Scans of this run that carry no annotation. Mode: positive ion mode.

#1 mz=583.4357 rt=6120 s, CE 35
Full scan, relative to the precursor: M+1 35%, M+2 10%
peakList = [(421.4573, 8), (473.5192, 21), (485.4608, 7), (491.5589, 89), (509.4550, 29), (527.4695, 10), (529.5309, 8), (547.6057, 14), (564.5852, 8), (565.5063, 100)]

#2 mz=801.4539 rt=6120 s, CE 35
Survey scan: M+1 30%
peakList = [(507.2535, 36), (508.4557, 37), (523.2941, 100), (595.4844, 100), (596.4320, 31), (621.3257, 29), (622.3046, 58), (741.6257, 45), (782.5622, 66), (783.6729, 37)]

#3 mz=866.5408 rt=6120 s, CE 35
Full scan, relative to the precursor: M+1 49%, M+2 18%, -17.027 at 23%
peakList = [(555.1168, 34), (623.6360, 21), (680.1468, 38), (721.4247, 41), (749.4930, 22), (763.8374, 21), (778.1942, 22), (821.8350, 52), (847.9368, 100), (849.0482, 33)]

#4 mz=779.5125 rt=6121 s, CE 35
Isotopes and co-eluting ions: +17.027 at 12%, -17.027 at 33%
peakList = [(485.2674, 26), (521.4301, 25), (547.9457, 25), (673.1199, 26), (718.6682, 26), (719.6152, 59), (735.9029, 23), (751.8220, 32), (760.7443, 27), (761.6689, 100)]

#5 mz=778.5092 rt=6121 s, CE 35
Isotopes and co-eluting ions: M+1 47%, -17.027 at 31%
peakList = [(427.4458, 18), (471.3023, 25), (582.9371, 33), (613.7004, 22), (615.6364, 24), (648.5588, 22), (719.7717, 30), (721.7335, 18), (759.7958, 100), (760.6699, 38)]

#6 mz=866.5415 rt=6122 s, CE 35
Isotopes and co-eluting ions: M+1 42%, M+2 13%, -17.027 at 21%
peakList = [(346.1191, 21), (481.4948, 23), (555.5990, 49), (599.5753, 54), (766.3196, 23), (805.7230, 32), (819.8170, 23), (821.8569, 45), (847.5901, 100), (848.7488, 34)]

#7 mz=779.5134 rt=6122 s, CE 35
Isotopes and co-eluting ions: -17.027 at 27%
peakList = [(448.1013, 72), (549.4265, 49), (597.8712, 51), (621.6778, 56), (644.4977, 90), (646.5057, 62), (653.1668, 100), (704.7704, 79), (719.4863, 97), (721.7719, 73)]

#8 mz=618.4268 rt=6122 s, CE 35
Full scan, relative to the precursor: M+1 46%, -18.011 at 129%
peakList = [(207.1987, 12), (221.0600, 18), (501.3408, 9), (515.3402, 10), (525.4937, 59), (526.5763, 8), (559.4338, 11), (581.5021, 14), (599.4180, 100), (600.6229, 43)]

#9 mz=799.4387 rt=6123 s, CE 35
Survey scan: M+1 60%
peakList = [(331.2840, 24), (507.2664, 80), (519.3564, 53), (521.5460, 29), (549.3983, 54), (687.5829, 25), (695.2988, 23), (743.6885, 20), (781.0234, 38), (781.7082, 100)]

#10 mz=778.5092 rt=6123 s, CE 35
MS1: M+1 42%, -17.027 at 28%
peakList = [(540.5663, 23), (645.5754, 26), (665.3161, 19), (685.4545, 21), (703.5854, 29), (719.6462, 22), (721.6008, 25), (751.7283, 25), (759.6133, 33), (760.7131, 100)]

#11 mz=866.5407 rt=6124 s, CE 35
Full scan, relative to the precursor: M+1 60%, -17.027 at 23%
peakList = [(410.4777, 64), (437.3183, 65), (555.4409, 100), (566.2555, 61), (583.6367, 99), (749.6302, 59), (777.8747, 62), (781.8306, 67), (847.6588, 74), (848.5934, 64)]

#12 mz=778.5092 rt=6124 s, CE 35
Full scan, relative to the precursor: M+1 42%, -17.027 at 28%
peakList = [(487.2747, 46), (565.2589, 31), (587.6738, 59), (589.2523, 30), (614.3792, 37), (615.3984, 38), (719.7241, 72), (721.8455, 30), (737.2183, 35), (761.7034, 100)]

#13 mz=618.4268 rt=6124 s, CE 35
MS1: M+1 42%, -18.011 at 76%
peakList = [(221.1224, 17), (352.4093, 13), (364.2097, 8), (391.2985, 8), (431.3867, 11), (525.4732, 90), (559.4773, 8), (581.5637, 17), (599.4841, 100), (600.4564, 40)]

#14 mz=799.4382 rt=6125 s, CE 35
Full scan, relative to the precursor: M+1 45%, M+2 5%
peakList = [(340.0189, 14), (507.3366, 74), (519.4860, 68), (521.4555, 26), (549.2531, 21), (637.6071, 14), (687.5154, 27), (743.5914, 23), (781.0422, 77), (781.6974, 100)]

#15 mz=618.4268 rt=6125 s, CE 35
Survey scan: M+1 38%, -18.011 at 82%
peakList = [(221.1907, 32), (352.3812, 75), (391.3107, 15), (524.8417, 17), (525.5110, 96), (526.5296, 27), (538.4102, 46), (581.3988, 19), (599.5377, 100), (600.4725, 70)]

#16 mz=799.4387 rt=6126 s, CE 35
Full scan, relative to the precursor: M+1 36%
peakList = [(465.4207, 13), (507.3185, 93), (519.3549, 84), (521.3392, 65), (549.3660, 62), (696.5690, 16), (741.9192, 18), (756.5578, 16), (780.5921, 27), (781.5016, 100)]

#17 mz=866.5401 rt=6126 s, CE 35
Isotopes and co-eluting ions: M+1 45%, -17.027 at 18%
peakList = [(520.8926, 26), (541.1656, 42), (557.3470, 35), (621.7935, 26), (685.2003, 98), (731.6124, 27), (741.6429, 24), (822.7204, 27), (848.7010, 100), (849.4500, 61)]

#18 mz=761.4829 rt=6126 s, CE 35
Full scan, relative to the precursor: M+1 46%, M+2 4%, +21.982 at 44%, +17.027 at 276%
peakList = [(400.9451, 40), (511.7809, 45), (541.3961, 40), (567.5310, 36), (577.3774, 37), (660.1036, 36), (667.7841, 34), (743.3278, 100), (745.7181, 48), (746.8159, 51)]

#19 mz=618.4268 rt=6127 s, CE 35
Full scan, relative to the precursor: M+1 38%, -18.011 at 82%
peakList = [(221.1909, 11), (263.1873, 13), (352.3578, 79), (391.4026, 18), (525.6754, 17), (526.4059, 40), (538.2934, 14), (582.4925, 11), (600.5300, 100), (601.5046, 27)]

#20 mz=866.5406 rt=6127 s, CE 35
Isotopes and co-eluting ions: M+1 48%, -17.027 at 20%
peakList = [(513.4727, 14), (557.3907, 15), (601.3480, 16), (685.1371, 23), (731.6461, 16), (777.6896, 15), (823.7544, 26), (830.6771, 14), (848.8415, 67), (849.4904, 100)]

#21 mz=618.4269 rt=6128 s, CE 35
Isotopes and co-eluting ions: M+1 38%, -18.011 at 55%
peakList = [(221.1359, 16), (352.2876, 100), (472.4553, 15), (525.5463, 15), (526.4613, 60), (538.5698, 30), (582.6118, 17), (600.5244, 87), (601.4819, 24), (603.5390, 15)]

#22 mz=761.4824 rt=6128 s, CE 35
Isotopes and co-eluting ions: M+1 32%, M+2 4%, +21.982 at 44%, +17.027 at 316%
peakList = [(361.1772, 27), (363.3738, 26), (437.3510, 29), (527.3414, 22), (587.6443, 39), (689.6226, 23), (715.8053, 34), (717.1934, 35), (731.6606, 26), (743.4698, 100)]

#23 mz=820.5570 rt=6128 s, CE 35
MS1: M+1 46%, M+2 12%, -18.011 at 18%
peakList = [(450.6788, 56), (482.4364, 73), (521.3467, 58), (558.5475, 50), (623.6053, 62), (636.9991, 100), (721.8129, 91), (736.5573, 92), (776.8643, 59), (802.8813, 48)]

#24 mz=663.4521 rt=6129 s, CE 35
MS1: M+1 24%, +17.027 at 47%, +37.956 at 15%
peakList = [(412.8262, 1), (495.4973, 8), (498.0464, 2), (498.7645, 1), (551.3064, 51), (603.5205, 2), (605.4937, 3), (607.3839, 100), (617.5333, 2), (645.4924, 5)]

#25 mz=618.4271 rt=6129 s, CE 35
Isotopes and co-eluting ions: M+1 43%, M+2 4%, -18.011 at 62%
peakList = [(221.2176, 17), (325.4055, 15), (352.3351, 81), (389.3992, 11), (472.3910, 31), (525.6826, 14), (526.4394, 47), (538.4431, 100), (600.4695, 69), (601.5544, 23)]

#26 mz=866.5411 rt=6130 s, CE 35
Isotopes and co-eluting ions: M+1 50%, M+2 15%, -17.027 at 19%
peakList = [(555.6918, 12), (559.4987, 24), (639.7095, 21), (683.7073, 12), (685.0947, 39), (733.6802, 16), (823.2499, 35), (848.6666, 28), (849.3885, 100), (850.2352, 15)]

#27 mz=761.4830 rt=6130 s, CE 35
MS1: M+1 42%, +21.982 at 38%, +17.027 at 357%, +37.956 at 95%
peakList = [(255.2420, 23), (303.2272, 26), (377.3165, 22), (391.2052, 23), (421.4946, 48), (557.3412, 25), (561.5409, 23), (575.9098, 30), (599.3733, 69), (743.5650, 100)]

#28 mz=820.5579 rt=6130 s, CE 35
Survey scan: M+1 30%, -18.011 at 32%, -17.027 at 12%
peakList = [(556.8412, 31), (610.4846, 34), (623.5222, 39), (645.2805, 39), (732.8102, 39), (761.6489, 49), (776.4703, 53), (793.6149, 39), (801.6688, 61), (802.5945, 100)]

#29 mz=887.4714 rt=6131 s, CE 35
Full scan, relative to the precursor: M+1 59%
peakList = [(278.1982, 4), (559.4613, 14), (590.4610, 5), (608.4848, 5), (723.5013, 100), (731.5228, 4), (741.0562, 4), (752.6921, 4), (826.9590, 4), (868.6656, 13)]

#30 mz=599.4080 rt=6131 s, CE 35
peakList = [(221.1172, 28), (299.3190, 15), (377.3262, 13), (391.3614, 17), (419.4252, 20), (431.3792, 14), (507.3466, 36), (563.4778, 11), (580.8203, 54), (581.4896, 100)]

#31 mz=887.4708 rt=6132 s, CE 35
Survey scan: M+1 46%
peakList = [(523.4258, 3), (559.4280, 8), (590.0515, 5), (723.5840, 100), (752.4625, 3), (761.6844, 3), (779.3213, 3), (782.8956, 3), (868.5098, 10), (869.5998, 5)]

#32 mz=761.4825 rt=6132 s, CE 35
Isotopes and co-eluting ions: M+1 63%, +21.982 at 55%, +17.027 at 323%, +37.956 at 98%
peakList = [(479.1158, 56), (507.3669, 49), (557.8418, 98), (677.7043, 51), (685.6758, 69), (702.7692, 48), (703.8647, 63), (716.8859, 91), (743.8976, 94), (744.6030, 100)]

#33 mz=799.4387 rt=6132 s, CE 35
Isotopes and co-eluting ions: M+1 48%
peakList = [(263.0911, 20), (507.3500, 100), (508.3925, 43), (519.3342, 22), (521.4533, 26), (548.9785, 30), (550.3622, 70), (743.9135, 30), (781.5797, 26), (782.7296, 37)]

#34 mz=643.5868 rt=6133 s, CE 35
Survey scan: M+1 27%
peakList = [(496.2377, 17), (509.5274, 15), (531.5619, 22), (571.7719, 16), (585.5367, 20), (607.3986, 18), (614.9200, 18), (624.5344, 62), (625.5473, 100), (626.4299, 23)]

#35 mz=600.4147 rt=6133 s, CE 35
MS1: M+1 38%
peakList = [(221.0415, 49), (299.2714, 16), (391.2868, 20), (431.4213, 19), (507.4241, 48), (508.4174, 16), (563.6830, 21), (564.5156, 17), (581.5160, 100), (582.4800, 78)]

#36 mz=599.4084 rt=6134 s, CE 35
peakList = [(221.0301, 24), (317.2479, 12), (363.2428, 15), (371.3654, 12), (431.2691, 14), (507.4357, 18), (553.4841, 13), (563.2335, 17), (580.7062, 57), (581.5736, 100)]

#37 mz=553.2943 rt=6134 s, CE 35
peakList = [(158.9978, 10), (161.1570, 8), (235.1164, 6), (243.1485, 7), (277.2158, 100), (319.1819, 32), (365.3232, 7), (377.3353, 7), (401.3546, 7), (535.4733, 5)]

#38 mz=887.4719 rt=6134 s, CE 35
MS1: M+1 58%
peakList = [(516.7499, 4), (552.6590, 4), (559.5793, 7), (574.5914, 4), (723.4047, 100), (741.6542, 3), (826.6750, 5), (851.7490, 4), (868.5753, 18), (869.6276, 9)]

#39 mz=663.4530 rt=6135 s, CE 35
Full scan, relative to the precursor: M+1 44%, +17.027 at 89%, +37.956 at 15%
peakList = [(481.2719, 1), (495.4645, 6), (498.7797, 1), (551.3548, 48), (607.3495, 100), (645.5593, 2)]

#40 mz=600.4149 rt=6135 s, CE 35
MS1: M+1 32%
peakList = [(221.0795, 53), (299.2921, 21), (391.4332, 17), (401.2296, 17), (419.3836, 22), (431.3422, 21), (507.4344, 50), (508.5118, 16), (581.4943, 100), (582.5049, 79)]

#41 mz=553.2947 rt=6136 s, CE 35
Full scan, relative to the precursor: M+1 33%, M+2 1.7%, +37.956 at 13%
peakList = [(158.9925, 8), (161.1734, 7), (235.1507, 4), (243.1857, 5), (277.1888, 100), (319.2232, 26), (377.2248, 6), (393.3739, 3), (401.1890, 3), (535.3677, 3)]

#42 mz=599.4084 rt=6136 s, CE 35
peakList = [(209.0901, 13), (221.0927, 37), (365.4109, 12), (391.2805, 28), (431.3660, 18), (443.2989, 11), (507.4383, 60), (563.4360, 28), (580.8762, 21), (581.5213, 100)]

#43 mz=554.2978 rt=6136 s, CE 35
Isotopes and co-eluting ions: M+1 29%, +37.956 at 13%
peakList = [(159.0548, 13), (247.1581, 10), (277.2150, 100), (278.2939, 10), (287.2878, 10), (319.0900, 35), (377.3533, 10), (465.4985, 10), (535.3840, 32), (536.4725, 23)]

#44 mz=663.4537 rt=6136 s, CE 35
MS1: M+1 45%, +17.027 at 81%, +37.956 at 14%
peakList = [(495.1089, 6), (497.6091, 5), (551.3018, 54), (607.3829, 100), (644.7382, 1), (645.6591, 4), (653.9152, 3), (654.9820, 2), (663.4452, 2)]

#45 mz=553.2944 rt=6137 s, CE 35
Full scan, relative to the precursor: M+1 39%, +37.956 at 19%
peakList = [(159.0148, 8), (161.1190, 7), (235.2689, 6), (243.1678, 5), (277.2280, 100), (319.2275, 32), (323.2880, 2), (377.3647, 6), (393.3655, 3), (535.4814, 3)]

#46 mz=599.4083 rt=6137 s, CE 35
peakList = [(209.1280, 15), (221.1863, 34), (299.3555, 15), (391.3958, 19), (419.2454, 31), (507.4830, 53), (508.4548, 17), (564.5994, 20), (581.4855, 100), (582.4885, 82)]

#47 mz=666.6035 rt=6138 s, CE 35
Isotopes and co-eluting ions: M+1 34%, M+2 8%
peakList = [(554.4549, 49), (606.3964, 100), (607.4443, 49), (608.6119, 34), (609.4869, 55), (610.4393, 40), (631.2510, 48), (638.5870, 96), (648.3182, 79), (649.1684, 46)]

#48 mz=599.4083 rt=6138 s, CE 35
peakList = [(221.1516, 27), (377.3843, 10), (507.6844, 11), (508.4133, 22), (509.4965, 17), (520.5722, 17), (564.4288, 14), (582.4776, 100), (583.4731, 63), (585.4490, 12)]

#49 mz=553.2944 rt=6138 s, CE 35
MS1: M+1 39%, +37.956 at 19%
peakList = [(158.9737, 9), (161.1085, 9), (235.1285, 3), (243.0839, 6), (277.2040, 100), (278.2262, 24), (319.1052, 39), (320.2075, 9), (377.3017, 7), (393.2191, 5)]

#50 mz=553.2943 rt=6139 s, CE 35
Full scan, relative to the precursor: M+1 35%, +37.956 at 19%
peakList = [(159.0164, 11), (161.0560, 9), (235.1926, 4), (243.1000, 6), (277.1895, 100), (278.2167, 31), (319.1097, 37), (320.1670, 10), (377.2252, 6), (393.2807, 4)]

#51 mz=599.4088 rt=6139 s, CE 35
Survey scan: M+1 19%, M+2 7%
peakList = [(221.1257, 26), (222.1129, 13), (352.3616, 15), (507.4481, 13), (508.4489, 20), (509.5091, 15), (520.3447, 17), (564.4331, 24), (582.4682, 100), (583.5773, 80)]

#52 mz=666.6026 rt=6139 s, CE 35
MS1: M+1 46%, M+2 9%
peakList = [(536.2737, 31), (553.6702, 32), (554.4351, 46), (606.4118, 51), (608.6343, 34), (622.9004, 30), (638.3917, 100), (648.1483, 81), (648.7504, 84), (649.5991, 50)]

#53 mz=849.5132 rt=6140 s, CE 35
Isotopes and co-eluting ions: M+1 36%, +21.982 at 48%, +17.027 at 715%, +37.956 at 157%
peakList = [(397.2309, 9), (453.4460, 7), (529.4401, 10), (635.3961, 100), (677.5482, 8), (719.6641, 8), (789.7928, 7), (830.3475, 8), (831.0980, 14), (831.7126, 26)]

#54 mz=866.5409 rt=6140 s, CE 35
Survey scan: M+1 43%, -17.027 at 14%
peakList = [(504.3785, 13), (521.2031, 10), (522.3287, 15), (667.3570, 5), (668.2417, 11), (685.4949, 27), (686.3315, 36), (733.6697, 12), (832.7441, 5), (850.1664, 100)]

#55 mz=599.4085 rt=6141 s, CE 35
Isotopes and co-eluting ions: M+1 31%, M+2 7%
peakList = [(207.2239, 12), (221.0937, 30), (236.9675, 9), (352.3680, 10), (391.3686, 11), (508.4244, 21), (509.5147, 12), (564.5092, 12), (582.5853, 100), (583.4815, 41)]

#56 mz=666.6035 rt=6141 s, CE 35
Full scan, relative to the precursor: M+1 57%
peakList = [(459.4854, 44), (552.9045, 41), (606.5027, 71), (608.6677, 65), (609.4165, 40), (610.6772, 90), (634.2327, 79), (638.4860, 64), (648.7603, 100), (649.5279, 72)]

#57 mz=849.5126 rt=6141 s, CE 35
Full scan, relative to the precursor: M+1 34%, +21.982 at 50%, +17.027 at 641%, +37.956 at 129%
peakList = [(485.5895, 9), (529.4268, 8), (537.5345, 7), (591.3010, 16), (635.3252, 100), (720.8868, 8), (790.6979, 7), (805.2679, 7), (830.7891, 21), (831.8068, 24)]

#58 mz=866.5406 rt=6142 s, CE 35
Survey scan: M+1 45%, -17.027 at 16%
peakList = [(486.4341, 8), (521.4169, 9), (522.2894, 9), (667.2009, 9), (685.0392, 15), (686.1082, 43), (733.4755, 12), (832.2814, 17), (849.9064, 100), (850.7541, 22)]

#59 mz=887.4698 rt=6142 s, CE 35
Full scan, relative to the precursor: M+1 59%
peakList = [(559.6317, 13), (560.3975, 4), (575.1603, 3), (723.4616, 100), (724.5637, 50), (731.3305, 4), (775.0590, 3), (820.4349, 4), (869.7071, 8), (870.5461, 5)]

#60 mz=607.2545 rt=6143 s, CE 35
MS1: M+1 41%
peakList = [(487.3018, 4), (519.3014, 14), (529.3470, 3), (547.3316, 100), (548.4056, 12), (561.3719, 3), (575.3549, 4), (579.3676, 90), (580.4003, 13), (589.4067, 5)]

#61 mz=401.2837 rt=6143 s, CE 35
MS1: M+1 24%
peakList = [(145.0418, 26), (151.0065, 17), (173.1008, 13), (187.1148, 51), (209.1156, 14), (221.0743, 18), (265.2155, 16), (317.2831, 100), (343.2704, 20), (383.3265, 33)]

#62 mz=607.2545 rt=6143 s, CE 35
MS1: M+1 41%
peakList = [(487.3493, 3), (519.3374, 14), (520.3221, 5), (529.3267, 3), (547.3674, 100), (548.3380, 38), (561.4396, 4), (579.3839, 93), (580.3970, 37), (589.3943, 5)]

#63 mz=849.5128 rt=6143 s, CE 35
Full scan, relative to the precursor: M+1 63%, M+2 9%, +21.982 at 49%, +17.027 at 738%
peakList = [(281.3203, 9), (308.8478, 11), (355.2203, 9), (540.8184, 9), (547.3583, 8), (635.2522, 100), (744.6530, 8), (749.7623, 9), (830.5800, 25), (831.8203, 18)]

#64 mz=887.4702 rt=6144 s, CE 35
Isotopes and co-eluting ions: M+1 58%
peakList = [(559.5729, 7), (560.6389, 2), (575.8149, 2), (676.5622, 2), (723.4454, 100), (724.5732, 26), (747.7198, 2), (858.7139, 2), (869.7114, 8), (870.6059, 3)]

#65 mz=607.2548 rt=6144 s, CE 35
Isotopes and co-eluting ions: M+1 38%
peakList = [(487.2466, 4), (519.3429, 17), (529.3574, 4), (547.3572, 100), (548.4133, 12), (561.4033, 3), (575.4767, 3), (579.3792, 94), (580.3894, 15), (589.3522, 6)]

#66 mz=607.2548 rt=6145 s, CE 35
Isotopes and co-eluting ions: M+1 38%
peakList = [(487.3275, 4), (519.3899, 15), (520.4337, 5), (547.3770, 100), (548.4157, 33), (575.3874, 5), (579.3951, 92), (580.4106, 34), (589.3999, 4), (590.4747, 3)]

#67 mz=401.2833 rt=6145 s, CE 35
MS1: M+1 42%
peakList = [(145.0877, 45), (173.0273, 26), (187.0905, 92), (197.1762, 24), (209.1805, 30), (265.2410, 25), (278.1543, 23), (317.1846, 100), (343.3350, 28), (383.3537, 41)]

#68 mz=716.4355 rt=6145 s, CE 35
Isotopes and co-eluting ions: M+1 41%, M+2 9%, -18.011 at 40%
peakList = [(261.1207, 75), (505.0932, 100), (532.7562, 59), (542.5516, 63), (560.2964, 87), (655.6080, 57), (656.6338, 69), (672.2343, 57), (697.7471, 91), (699.0312, 74)]

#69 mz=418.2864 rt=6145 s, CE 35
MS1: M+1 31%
peakList = [(145.1839, 40), (197.1357, 38), (209.0999, 42), (223.0890, 42), (265.2943, 44), (357.2635, 58), (362.3698, 39), (375.3651, 47), (385.2466, 42), (400.3169, 100)]

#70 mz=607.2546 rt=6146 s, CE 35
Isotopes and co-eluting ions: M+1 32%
peakList = [(487.3737, 3), (519.3287, 16), (529.3333, 3), (547.3694, 100), (548.3340, 12), (561.4752, 3), (575.3666, 2), (579.3964, 98), (580.3941, 13), (589.3867, 6)]

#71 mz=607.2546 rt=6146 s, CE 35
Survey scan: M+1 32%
peakList = [(487.2988, 4), (519.4243, 16), (520.4374, 5), (529.3135, 3), (547.3607, 100), (548.4038, 35), (561.4065, 4), (579.4071, 97), (580.3961, 38), (589.3587, 7)]

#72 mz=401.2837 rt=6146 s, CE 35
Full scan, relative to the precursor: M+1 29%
peakList = [(145.0132, 53), (173.0938, 26), (187.0979, 100), (197.0806, 21), (209.1754, 26), (221.1136, 29), (265.3180, 32), (317.0942, 94), (343.3344, 35), (383.3430, 49)]

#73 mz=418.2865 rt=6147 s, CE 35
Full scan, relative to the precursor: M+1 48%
peakList = [(195.1933, 41), (209.1659, 60), (223.2296, 42), (265.2654, 43), (362.3198, 77), (375.4449, 49), (385.3696, 40), (400.4230, 100), (403.3254, 46), (404.2773, 42)]

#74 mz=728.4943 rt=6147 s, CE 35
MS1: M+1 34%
peakList = [(528.3970, 37), (562.3627, 38), (588.9003, 79), (594.6908, 41), (668.7656, 74), (670.8060, 100), (684.0246, 91), (696.6276, 43), (709.4735, 60), (710.5663, 87)]

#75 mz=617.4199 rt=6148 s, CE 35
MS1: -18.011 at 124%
peakList = [(207.1837, 11), (209.1405, 9), (221.0956, 24), (225.1400, 12), (391.4329, 9), (524.8121, 28), (525.4883, 100), (581.5850, 15), (598.6411, 50), (599.5469, 91)]

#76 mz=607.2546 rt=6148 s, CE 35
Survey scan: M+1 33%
peakList = [(488.3525, 2), (520.4036, 14), (530.2682, 3), (548.2966, 100), (549.3751, 19), (562.4282, 4), (576.3885, 2), (580.3596, 94), (581.4318, 18), (590.3718, 6)]

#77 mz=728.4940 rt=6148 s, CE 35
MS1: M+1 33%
peakList = [(356.8285, 34), (433.4371, 34), (444.4345, 36), (555.7193, 86), (640.6860, 35), (641.6838, 34), (683.5283, 45), (698.6371, 44), (709.4833, 36), (710.6966, 100)]

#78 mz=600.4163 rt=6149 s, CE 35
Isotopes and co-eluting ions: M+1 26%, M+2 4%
peakList = [(195.1581, 9), (202.9384, 9), (221.1489, 11), (482.1643, 7), (509.4313, 12), (545.3835, 10), (565.6005, 16), (566.7367, 8), (583.5296, 100), (584.5044, 26)]

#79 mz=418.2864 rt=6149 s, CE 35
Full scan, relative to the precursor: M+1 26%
peakList = [(209.2412, 48), (265.2236, 53), (357.2757, 49), (362.3216, 73), (375.3571, 84), (390.3440, 47), (399.2974, 62), (400.3999, 100), (403.2463, 76), (404.2847, 79)]

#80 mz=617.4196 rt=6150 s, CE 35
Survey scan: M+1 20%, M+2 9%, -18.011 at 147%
peakList = [(221.2035, 18), (287.3105, 6), (327.1815, 6), (431.1636, 6), (524.7521, 32), (525.5125, 74), (559.4929, 6), (581.5393, 19), (598.4868, 29), (599.4835, 100)]

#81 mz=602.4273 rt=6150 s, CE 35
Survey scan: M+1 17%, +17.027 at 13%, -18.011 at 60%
peakList = [(221.2212, 20), (263.2385, 14), (335.2233, 14), (503.4838, 14), (509.4929, 32), (543.7857, 36), (559.5797, 12), (565.4534, 18), (583.5398, 100), (584.5121, 38)]

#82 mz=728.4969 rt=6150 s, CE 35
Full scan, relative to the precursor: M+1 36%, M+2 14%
peakList = [(380.9462, 24), (507.3530, 28), (556.3651, 34), (579.6111, 26), (641.6547, 28), (643.8082, 28), (681.9802, 43), (682.8644, 24), (709.7332, 35), (710.5624, 100)]

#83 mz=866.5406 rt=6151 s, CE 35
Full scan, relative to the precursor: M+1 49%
peakList = [(486.4474, 24), (503.7810, 33), (504.4910, 33), (522.1946, 24), (650.5109, 17), (685.0667, 32), (686.1379, 100), (832.2858, 25), (849.6276, 41), (850.2341, 66)]

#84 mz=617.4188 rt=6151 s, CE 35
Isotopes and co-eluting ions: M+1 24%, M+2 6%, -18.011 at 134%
peakList = [(221.2567, 13), (224.9578, 7), (373.4095, 7), (524.5760, 17), (525.5834, 31), (558.5007, 9), (559.6740, 13), (581.6017, 13), (598.3619, 28), (599.4332, 100)]

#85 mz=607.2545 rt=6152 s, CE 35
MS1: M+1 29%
peakList = [(488.2548, 4), (520.3842, 16), (530.3649, 3), (547.4675, 9), (548.3901, 97), (549.3500, 19), (562.4246, 4), (580.3441, 100), (581.3835, 21), (590.3572, 5)]

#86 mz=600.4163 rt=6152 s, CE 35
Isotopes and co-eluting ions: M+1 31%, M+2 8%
peakList = [(209.1335, 12), (221.1119, 17), (222.2097, 11), (384.2524, 10), (491.4584, 10), (509.4756, 19), (521.3959, 11), (565.5358, 19), (583.4803, 100), (584.5364, 23)]

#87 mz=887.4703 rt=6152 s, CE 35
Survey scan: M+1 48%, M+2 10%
peakList = [(559.4625, 7), (560.8443, 3), (596.5508, 3), (705.4163, 2), (723.4723, 100), (724.4901, 34), (787.8159, 2), (827.6840, 2), (844.7767, 3), (869.4783, 10)]

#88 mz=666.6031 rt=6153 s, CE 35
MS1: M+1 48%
peakList = [(337.2604, 12), (373.1863, 26), (542.4510, 12), (607.4863, 70), (608.5654, 14), (609.6451, 17), (621.6045, 20), (625.8013, 15), (648.8571, 95), (649.5690, 100)]

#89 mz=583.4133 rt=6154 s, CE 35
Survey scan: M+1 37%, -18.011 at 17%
peakList = [(191.2085, 46), (247.1748, 36), (248.1880, 23), (275.1946, 22), (336.3329, 35), (498.6627, 26), (527.7060, 26), (537.1786, 22), (564.5336, 100), (565.4792, 86)]

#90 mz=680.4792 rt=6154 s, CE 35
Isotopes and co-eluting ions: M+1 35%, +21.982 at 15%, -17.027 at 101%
peakList = [(427.2557, 17), (456.7164, 14), (507.1395, 14), (567.5690, 14), (606.4081, 14), (624.5231, 26), (634.7214, 15), (636.7528, 17), (661.6313, 83), (662.6091, 100)]

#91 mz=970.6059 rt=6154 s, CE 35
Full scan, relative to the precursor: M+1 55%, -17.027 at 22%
peakList = [(623.4931, 23), (639.9245, 25), (659.4884, 70), (713.4671, 100), (714.4884, 59), (807.9469, 34), (871.5374, 24), (909.7880, 23), (951.7588, 100), (952.7232, 63)]

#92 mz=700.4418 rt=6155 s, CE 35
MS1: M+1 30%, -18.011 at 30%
peakList = [(389.4216, 58), (403.3523, 68), (515.4544, 42), (529.4716, 41), (541.4969, 100), (641.8146, 46), (643.8282, 47), (655.5563, 32), (681.8749, 97), (682.7092, 37)]

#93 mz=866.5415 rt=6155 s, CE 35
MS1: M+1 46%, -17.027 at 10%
peakList = [(556.4779, 46), (681.4145, 38), (753.6743, 42), (779.5341, 32), (799.0270, 42), (805.5399, 57), (813.0068, 34), (821.9094, 87), (847.5153, 100), (848.3587, 33)]

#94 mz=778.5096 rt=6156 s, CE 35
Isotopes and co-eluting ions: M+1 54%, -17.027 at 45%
peakList = [(492.7842, 35), (521.4484, 65), (605.9011, 45), (645.5667, 38), (671.7465, 42), (719.5933, 44), (721.7044, 100), (749.3584, 57), (759.8543, 61), (760.7938, 58)]

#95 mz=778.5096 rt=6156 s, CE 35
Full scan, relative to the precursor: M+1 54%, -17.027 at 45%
peakList = [(455.2379, 31), (497.7762, 48), (565.0926, 40), (597.6144, 31), (721.0473, 100), (721.9150, 94), (722.8977, 36), (735.4943, 40), (743.2531, 39), (761.2146, 62)]

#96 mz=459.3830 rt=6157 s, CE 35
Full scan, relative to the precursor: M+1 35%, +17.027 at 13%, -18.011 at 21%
peakList = [(189.2222, 4), (205.1477, 8), (207.1886, 8), (215.1801, 5), (233.1565, 7), (243.1678, 6), (261.1790, 6), (405.4089, 12), (423.3428, 100), (441.2712, 76)]

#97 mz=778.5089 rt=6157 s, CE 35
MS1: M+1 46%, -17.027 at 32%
peakList = [(331.2947, 43), (497.5998, 36), (678.3337, 34), (685.4448, 41), (703.4650, 43), (719.6437, 39), (721.6796, 68), (759.7976, 36), (760.9785, 100), (761.7119, 95)]

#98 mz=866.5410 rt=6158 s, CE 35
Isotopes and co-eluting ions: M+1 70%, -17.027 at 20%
peakList = [(485.3183, 52), (503.1999, 43), (557.3373, 39), (612.0703, 41), (638.0703, 35), (764.9072, 37), (807.7371, 36), (819.4439, 42), (829.6232, 40), (847.6368, 100)]

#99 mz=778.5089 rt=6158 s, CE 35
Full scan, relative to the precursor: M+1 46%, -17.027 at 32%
peakList = [(527.4301, 38), (585.6601, 70), (605.7311, 36), (615.6329, 51), (617.5032, 63), (645.7477, 53), (721.8432, 51), (733.7956, 59), (761.1049, 100), (761.7595, 36)]

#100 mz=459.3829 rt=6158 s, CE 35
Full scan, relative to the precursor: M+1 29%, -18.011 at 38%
peakList = [(205.1264, 8), (207.1705, 8), (215.1860, 4), (217.2004, 5), (233.0840, 5), (243.1508, 4), (261.2003, 5), (405.3448, 12), (423.3656, 100), (441.3347, 57)]

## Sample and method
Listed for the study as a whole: Petroselinum crispum, blank sample
Instrument: LTQ-FT (Thermo Fisher Scientific)
Sample: treatment: cultivation shelf grown; tissue: shoot; organism: Petroselinum crispum
Study: LC-MS analysis of parsley
